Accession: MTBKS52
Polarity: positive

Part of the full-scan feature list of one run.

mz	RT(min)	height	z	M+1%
487.391	17.69	2.2e1	-	-
669.625	17.70	5.3e1	-	-
670.620	17.70	4.7e1	-	-
570.610	17.70	4.0e1	-	-
783.748	17.70	2.3e1	-	-
765.743	17.70	1.9e1	-	-
526.538	17.71	6.1e1	-	-
524.521	17.71	5.6e1	-	-
535.498	17.71	5.2e1	-	-
533.490	17.71	4.2e1	-	-
698.662	17.71	4.1e1	-	-
528.550	17.71	2.7e1	-	-
469.931	17.71	2.0e1	-	-
498.914	17.71	1.9e1	-	-
501.413	17.71	1.7e1	-	-
525.524	17.72	4.1e1	-	-
498.511	17.72	3.9e1	-	-
675.543	17.72	3.0e1	-	-
726.704	17.72	2.8e1	-	-
470.461	17.72	2.2e1	-	-
484.410	17.72	1.9e1	-	-
661.639	17.72	6.2e1	-	-
656.620	17.72	5.1e1	-	-
722.680	17.72	4.1e1	-	-
145.990	17.72	2.9e1	-	-
362.944	17.72	2.2e1	-	-
407.349	17.72	1.9e1	-	-
170.097	17.72	1.5e1	-	-
574.535	17.73	6.4e1	-	-
614.574	17.73	6.2e1	-	-
573.516	17.73	4.6e1	-	-
508.493	17.73	3.7e1	-	-
571.504	17.73	3.5e1	-	-
484.508	17.73	2.2e1	-	-
281.943	17.73	1.5e1	-	-
338.347	17.74	5.7e1	-	-
521.483	17.74	4.2e1	-	-
560.520	17.75	6.2e1	-	-
686.663	17.75	5.5e1	-	-
559.502	17.75	4.5e1	-	-
544.485	17.75	3.9e1	-	-
528.440	17.75	2.5e1	-	-
548.525	17.76	6.4e1	-	-
641.593	17.76	5.8e1	-	-
537.525	17.76	5.6e1	-	-
561.525	17.76	5.5e1	-	-
534.508	17.76	5.2e1	-	-
687.656	17.76	5.0e1	-	-
586.532	17.76	4.4e1	-	-
511.508	17.76	3.7e1	-	-
625.665	17.76	3.7e1	-	-
721.734	17.76	2.5e1	-	-
410.366	17.76	2.0e1	-	-
643.595	17.77	6.3e1	-	-
589.549	17.77	6.0e1	-	-
587.533	17.77	5.2e1	-	-
545.489	17.77	3.7e1	-	-
583.498	17.77	3.3e1	-	-
563.537	17.78	6.5e1	-	-
665.670	17.78	6.1e1	-	-
670.632	17.78	6.1e1	-	-
629.580	17.78	6.0e1	-	-
549.523	17.78	4.8e1	-	-
520.488	17.78	4.7e1	-	-
136.026	17.78	1.7e1	-	-
692.701	17.78	6.0e1	-	-
657.618	17.78	5.5e1	-	-
357.270	17.79	4.1e1	-	-
712.688	17.79	3.6e1	-	-
445.337	17.79	3.3e1	-	-
375.808	17.82	4.8e1	-	-
139.930	17.83	3.8e1	-	-
201.978	17.83	3.3e1	-	-
215.895	17.83	2.6e1	-	-
181.990	17.83	2.2e1	-	-
165.989	17.83	5.5e1	-	-
158.008	17.83	3.4e1	-	-
169.984	17.84	5.9e1	-	-
426.766	17.84	2.0e1	-	-
229.871	17.84	1.8e1	-	-
343.818	17.84	1.5e1	-	-
163.998	17.85	2.4e1	-	-
139.473	17.85	2.0e1	-	-
130.016	17.85	1.6e1	-	-
108.966	17.86	2.3e1	-	-
455.766	17.87	1.3e1	-	-
546.655	17.88	2.1e1	-	-
339.823	17.88	1.6e1	-	-
112.517	17.88	1.5e1	-	-
102.019	17.88	1.3e1	-	-
463.708	17.88	1.2e1	-	-
320.887	17.88	8.7e0	-	-
253.919	17.89	6.4e1	-	-
396.754	17.89	4.3e1	-	-
370.838	17.89	4.3e1	-	-
371.835	17.89	1.5e1	-	-
133.932	17.89	5.6e1	-	-
174.961	17.89	5.2e1	-	-
365.796	17.89	9.1e0	-	-
326.836	17.89	8.1e0	-	-
